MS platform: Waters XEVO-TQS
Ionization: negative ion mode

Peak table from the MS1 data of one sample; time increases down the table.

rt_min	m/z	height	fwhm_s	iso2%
3.75	179.254	1.4e6	24	-
3.75	120.930	1.1e6	11	-
3.75	273.747	1.0e6	16	-
3.75	157.231	8.5e5	18	-
3.80	240.778	2.6e6	37	-
3.80	236.681	2.2e6	32	-
3.80	196.732	2.1e6	82	-
3.80	346.022	1.6e6	42	-
3.80	159.152	1.5e6	53	-
3.80	277.012	1.2e6	18	-
3.84	174.581	4.4e6	16	-
3.84	195.196	4.0e6	32	-
3.84	194.555	3.9e6	16	-
3.84	194.684	3.7e6	37	-
3.84	195.132	3.7e6	13	-
3.84	194.812	3.3e6	24	-
3.84	195.324	2.6e6	16	-
3.84	174.453	2.6e6	16	-
3.84	195.260	2.3e6	40	-
3.84	194.427	2.0e6	21	-
3.84	118.945	2.0e6	40	-
3.84	196.540	1.9e6	18	-
3.84	237.129	1.5e6	21	-
3.84	156.847	1.5e6	32	-
3.84	345.574	9.0e5	18	-
3.84	156.783	7.5e5	37	-
3.84	242.378	7.1e5	21	-
3.88	238.729	4.2e6	11	-
3.88	237.001	2.8e6	37	-
3.88	240.586	2.5e6	29	-
3.88	238.921	2.4e6	21	-
3.88	240.522	2.2e6	37	-
3.88	235.080	2.1e6	11	-
3.88	238.089	1.9e6	26	-
3.88	161.008	1.8e6	42	-
3.88	234.568	1.5e6	53	-
3.88	240.010	1.4e6	47	-
3.88	202.878	1.3e6	26	-
3.88	240.074	1.3e6	32	-
3.88	202.558	1.3e6	18	-
3.88	239.241	1.2e6	18	-
3.88	161.072	1.2e6	47	-
3.88	237.321	1.1e6	29	-
3.88	203.134	1.0e6	18	-
3.88	240.202	9.7e5	34	-
3.88	178.870	8.5e5	45	-
3.93	236.809	2.9e6	21	-
3.93	238.025	2.9e6	21	-
3.93	237.769	2.5e6	53	-
3.93	235.016	2.5e6	24	-
3.93	238.601	2.5e6	21	-
3.93	238.793	2.4e6	29	-
3.93	242.698	2.3e6	47	-
3.93	238.985	2.2e6	24	-
3.93	234.504	2.1e6	18	-
3.93	236.553	2.0e6	11	-
3.93	237.577	1.9e6	21	-
3.93	237.961	1.9e6	45	-
3.93	159.024	1.8e6	13	-
3.93	239.625	1.7e6	34	-
3.93	236.745	1.7e6	53	-
3.93	234.696	1.6e6	53	-
3.93	236.425	1.5e6	16	-
3.93	239.754	1.3e6	34	-
3.93	166.962	1.3e6	24	-
3.93	162.865	1.2e6	11	-
3.93	398.259	1.2e6	21	-
3.93	242.890	1.2e6	29	-
3.93	160.688	1.2e6	66	-
3.93	158.639	1.2e6	66	-
3.93	168.883	1.1e6	21	-
3.93	167.154	1.0e6	13	-
3.93	203.070	9.2e5	16	-
3.93	157.103	9.0e5	34	-
3.97	117.089	3.5e6	34	-
3.97	241.098	3.0e6	32	-
3.97	240.970	2.4e6	32	-
3.97	234.888	2.3e6	26	-
3.97	237.897	1.9e6	24	-
3.97	235.144	1.9e6	24	-
3.97	236.937	1.8e6	37	-
3.97	237.449	1.8e6	21	-
3.97	237.705	1.6e6	37	-
3.97	240.394	1.6e6	42	-
3.97	158.896	1.5e6	32	-
3.97	156.911	1.3e6	47	-
3.97	179.126	1.1e6	16	-
3.97	163.057	1.1e6	26	-
3.97	234.440	8.5e5	63	-
4.01	240.906	4.1e6	29	-
4.01	240.714	2.5e6	32	-
4.01	237.833	2.2e6	34	-
4.01	118.817	1.8e6	34	-
4.01	282.902	1.6e6	29	-
4.01	242.826	1.5e6	37	-
4.01	236.617	1.5e6	61	-
4.01	236.489	1.4e6	29	-
4.01	178.742	1.2e6	18	-
4.01	239.689	1.1e6	34	-
4.01	338.789	9.4e5	18	-
4.01	217.987	8.6e5	13	-
4.06	240.842	3.5e6	26	-
4.06	239.049	3.4e6	18	-
4.06	240.650	2.9e6	34	-
4.06	238.665	2.9e6	47	-
4.06	196.988	2.6e6	34	-
4.06	241.034	2.6e6	32	-
4.06	237.513	1.5e6	61	-
4.06	118.753	1.5e6	50	-
4.06	242.762	1.4e6	50	-
4.06	240.330	1.1e6	18	-
4.10	238.473	2.4e6	29	-
4.10	241.162	2.4e6	16	-
4.10	234.824	2.0e6	40	-
4.10	239.113	2.0e6	37	-
4.10	59.402	1.9e6	16	-
4.10	238.409	1.8e6	40	-
4.10	238.537	1.7e6	58	-
4.10	240.458	1.6e6	55	-
4.10	239.561	1.6e6	26	-
4.10	196.604	1.2e6	55	-
4.10	273.427	1.0e6	29	-
4.10	242.570	8.5e5	34	-
4.10	175.285	7.6e5	42	-
4.10	239.369	6.2e5	21	-
4.15	238.857	2.8e6	47	-
4.15	237.641	1.9e6	29	-
4.15	202.686	1.6e6	18	-
4.15	234.952	1.6e6	50	-
4.15	283.478	1.5e6	32	-
4.15	166.898	1.4e6	18	-
4.15	346.214	1.3e6	34	-
4.15	121.250	7.0e5	16	-
4.19	154.542	2.9e6	13	-
4.19	234.760	2.8e6	29	-
4.19	209.152	1.1e6	50	-
4.19	349.095	9.7e5	24	-
4.19	217.731	8.5e5	24	-
4.23	232.647	1.5e6	34	-
4.23	173.941	1.4e6	74	-
4.23	200.573	1.0e6	24	-
4.23	221.188	9.7e5	42	-
4.23	159.088	9.3e5	16	-
4.28	173.236	3.6e6	71	-
4.28	242.954	1.3e6	37	-
4.28	235.208	1.2e6	68	-
4.28	115.296	9.5e5	21	-
4.28	255.566	7.7e5	32	-
4.32	197.052	2.1e6	100	-
4.32	237.193	1.3e6	71	-
4.37	95.000	4.1e6	21	-
4.37	155.054	2.9e6	45	-
4.37	154.606	2.1e6	37	-
4.37	167.218	1.5e6	42	-
4.37	196.476	1.3e6	63	-
4.41	95.064	4.4e6	29	-
4.41	95.320	2.3e6	24	-
4.41	248.716	1.3e6	18	-
4.41	232.903	1.2e6	24	-
4.41	159.024	1.0e6	34	-
4.41	255.886	1.0e6	21	-
4.41	237.129	9.4e5	11	-
4.41	218.051	6.6e5	26	-
4.45	116.897	3.2e6	37	-
4.45	155.310	2.2e6	32	-
4.45	256.783	1.3e6	37	-
4.45	119.201	1.2e6	66	-
4.45	338.853	1.1e6	11	-
4.50	196.924	2.7e6	34	-
4.50	155.118	2.6e6	74	-
4.50	59.914	1.9e6	18	-
4.50	282.774	1.9e6	16	-
4.50	248.780	1.1e6	26	-
4.54	116.640	2.9e6	21	-
4.54	258.959	1.2e6	16	-
4.54	174.005	9.6e5	34	-
4.54	232.839	9.0e5	24	-
4.54	160.816	8.7e5	26	-
4.54	156.719	8.6e5	21	-
4.54	232.455	7.6e5	21	-
4.54	158.703	7.3e5	16	-
4.59	172.596	4.0e6	63	-
4.59	194.684	3.9e6	16	-
4.59	140.649	1.4e6	45	-
4.59	282.838	1.4e6	47	-
4.59	218.179	9.0e5	29	-
4.59	232.711	7.8e5	29	-
4.59	178.742	7.6e5	29	-
4.63	173.044	4.0e6	66	-
4.63	255.502	2.0e6	13	-
4.63	273.939	2.0e6	21	-
4.63	119.137	1.6e6	82	-
4.63	235.016	1.6e6	29	-
4.63	58.442	9.9e5	63	-
4.63	136.104	7.4e5	18	-
4.63	195.900	7.2e5	21	-
4.63	272.595	5.2e5	29	-
4.67	173.300	2.7e6	34	-
4.67	94.488	2.2e6	42	-
4.67	155.246	2.2e6	18	-
4.67	283.414	1.6e6	53	-
4.67	164.786	1.3e6	32	-
4.67	220.612	7.5e5	24	-
4.72	173.172	3.9e6	71	-
4.72	196.668	1.9e6	68	-
4.72	166.642	1.7e6	29	-
4.72	237.065	1.3e6	40	-
4.72	160.880	1.0e6	40	-
4.72	118.753	9.5e5	21	-
4.72	173.813	9.2e5	16	-
4.72	258.831	6.6e5	21	-
4.76	197.372	1.6e6	21	-
4.76	273.747	1.0e6	26	-
4.76	60.235	7.1e5	21	-
4.81	255.246	1.8e6	74	-
4.81	232.583	1.3e6	29	-
4.81	283.542	1.2e6	34	-
4.81	119.009	1.2e6	63	-
4.81	118.689	9.5e5	21	-
4.81	292.825	9.4e5	13	-
4.81	275.028	9.2e5	29	-
4.81	242.634	7.9e5	26	-
4.85	172.468	2.9e6	37	-
4.85	197.308	2.3e6	32	-
4.85	166.514	1.3e6	13	-
4.85	167.282	1.2e6	61	-
4.85	272.659	1.2e6	21	-
4.85	273.811	1.1e6	55	-
4.85	273.171	1.0e6	21	-
4.85	338.789	9.0e5	24	-
4.85	174.069	8.8e5	26	-
4.85	233.096	8.5e5	53	-
4.85	157.295	7.1e5	26	-
4.85	60.171	6.2e5	42	-
4.85	274.003	5.0e5	21	-
4.89	94.872	4.0e6	21	-
4.89	172.532	3.3e6	61	-
4.89	154.798	3.0e6	37	-
4.89	154.926	2.8e6	26	-
4.89	154.862	2.4e6	50	-
4.89	274.067	1.1e6	71	-
4.89	217.987	1.0e6	16	-
4.94	94.744	3.6e6	21	-
4.94	94.552	3.5e6	34	-
4.94	95.256	2.4e6	21	-
4.94	175.029	2.0e6	13	-
4.94	154.478	1.7e6	32	-
4.94	174.453	1.4e6	18	-
4.94	178.998	1.2e6	68	-
4.94	94.424	8.5e5	11	-
4.94	165.298	8.1e5	16	-
4.94	199.101	6.4e5	16	-
4.98	154.990	3.3e6	50	-
4.98	173.364	1.9e6	18	-
4.98	201.342	1.8e6	13	-
4.98	179.126	1.4e6	13	-
4.98	241.034	1.3e6	24	-
4.98	141.289	1.1e6	24	-
4.98	154.414	1.1e6	84	-
4.98	233.160	9.5e5	18	-
4.98	235.080	7.5e5	18	-
4.98	236.681	7.1e5	21	-
4.98	238.665	6.0e5	16	-
4.98	173.493	5.6e5	29	-
5.02	119.073	1.8e6	32	-
5.02	248.716	1.3e6	21	-
5.02	325.217	1.1e6	21	-
5.02	221.060	1.1e6	55	-
5.07	194.619	3.5e6	16	-
5.07	117.281	1.4e6	58	-
5.07	255.438	1.3e6	40	-
5.07	202.878	1.2e6	63	-
5.11	94.808	3.5e6	58	-
5.11	201.086	2.7e6	40	-
5.11	155.182	1.8e6	108	-
5.11	96.921	7.5e5	47	-
5.11	227.078	7.1e5	21	-
5.11	234.696	5.7e5	11	-
5.11	238.025	5.4e5	24	-
5.16	166.706	2.1e6	24	-
5.16	118.881	1.4e6	18	-
5.16	220.996	1.2e6	16	-
5.16	135.783	1.0e6	21	-
5.16	339.109	8.7e5	32	-
5.16	315.999	8.2e5	21	-
5.16	248.652	6.8e5	21	-
5.16	198.845	5.4e5	16	-
5.20	167.154	2.8e6	16	-
5.20	166.962	1.9e6	21	-
5.20	200.701	1.6e6	40	-
5.20	166.770	1.6e6	84	-
5.20	325.281	1.1e6	32	-
5.20	196.540	7.9e5	29	-
5.20	159.216	5.3e5	13	-
5.24	154.734	2.3e6	13	-
5.24	196.732	1.8e6	13	-
5.24	233.031	1.4e6	18	-
5.24	197.244	1.4e6	21	-
5.24	240.714	1.1e6	18	-
5.24	237.449	1.1e6	13	-
5.24	217.667	1.1e6	18	-
5.24	154.350	9.7e5	21	-
5.24	158.960	9.4e5	21	-
5.24	164.914	8.6e5	29	-
5.24	156.655	8.0e5	40	-
5.24	160.944	6.9e5	29	-
5.24	254.670	5.7e5	24	-
5.29	166.898	1.8e6	18	-
5.29	339.237	1.7e6	18	-
5.29	237.001	1.2e6	58	-
5.29	236.553	1.1e6	53	-
5.29	236.425	1.1e6	45	-
5.29	118.753	1.1e6	18	-
5.29	209.088	9.4e5	18	-
5.29	338.853	9.4e5	53	-
5.29	239.113	7.4e5	47	-
5.33	95.128	3.2e6	40	-
5.33	200.573	1.7e6	21	-
5.33	282.774	1.5e6	37	-
5.33	236.809	1.4e6	37	-
5.33	165.170	1.2e6	26	-
5.33	201.790	9.5e5	24	-
5.33	202.238	9.4e5	40	-
5.33	94.424	8.9e5	29	-
5.33	159.088	8.5e5	32	-
5.33	227.014	8.5e5	16	-
5.33	202.430	8.2e5	24	-
5.33	166.514	7.7e5	21	-
5.38	94.936	4.0e6	24	-
5.38	200.765	2.9e6	34	-
5.38	200.958	2.4e6	34	-
5.38	232.967	1.4e6	40	-
5.38	282.710	1.1e6	47	-
5.38	140.521	8.9e5	29	-
5.38	173.877	8.7e5	34	-
5.38	273.683	8.0e5	16	-
5.38	155.310	7.7e5	21	-
5.38	61.451	7.3e5	42	-
5.42	201.150	2.9e6	26	-
5.42	200.829	2.4e6	71	-
5.42	200.894	2.0e6	29	-
5.42	141.353	1.6e6	11	-
5.42	283.286	1.4e6	63	-
5.42	339.173	1.1e6	37	-
5.42	255.374	1.0e6	58	-
5.42	236.873	1.0e6	29	-
5.42	237.129	9.7e5	16	-
5.42	237.065	9.0e5	16	-
5.42	234.824	7.7e5	40	-
5.42	227.142	7.0e5	26	-
5.46	166.578	2.4e6	29	-
5.46	140.905	1.6e6	26	-
5.46	159.152	1.5e6	24	-
5.46	118.689	1.4e6	16	-
5.46	118.945	1.0e6	18	-
5.46	235.080	9.2e5	18	-
5.46	237.641	8.4e5	26	-
5.46	195.580	6.0e5	21	-
5.51	200.637	2.7e6	18	-
5.51	201.278	2.6e6	26	-
5.51	196.860	2.4e6	11	-
5.51	201.918	1.1e6	47	-
5.51	196.796	7.1e5	32	-
5.51	179.062	6.8e5	24	-
5.55	154.926	2.4e6	13	-
5.55	166.834	1.8e6	50	-
5.55	116.512	1.5e6	18	-
5.55	159.024	1.0e6	40	-
5.55	255.566	1.0e6	32	-
5.55	203.198	9.8e5	40	-
5.55	167.218	9.6e5	16	-
5.55	237.705	8.1e5	47	-
5.55	59.786	5.7e5	16	-
5.60	238.729	1.5e6	21	-
5.60	202.046	1.4e6	11	-
5.60	325.153	9.6e5	45	-
5.60	248.908	9.1e5	21	-
5.60	178.934	8.3e5	21	-
5.60	196.028	7.0e5	24	-
5.64	118.817	1.6e6	11	-
5.64	252.621	1.3e6	21	-
5.68	175.285	3.8e6	32	-
5.68	217.539	2.8e6	26	-
5.68	203.006	1.5e6	11	-
5.68	237.513	1.2e6	18	-
5.68	202.750	1.1e6	45	-
5.68	237.257	8.6e5	32	-
5.68	310.877	7.0e5	26	-
5.73	217.987	4.4e6	26	-
5.73	217.859	3.1e6	21	-
5.73	218.243	2.6e6	34	-
5.73	218.947	2.0e6	40	-
5.73	220.868	1.7e6	26	-
5.73	219.075	1.7e6	11	-
5.73	219.011	1.6e6	26	-
5.73	200.509	1.2e6	11	-
5.73	333.155	1.1e6	34	-
5.73	203.134	1.1e6	71	-
5.73	220.740	1.0e6	26	-
5.77	374.829	3.8e6	26	-
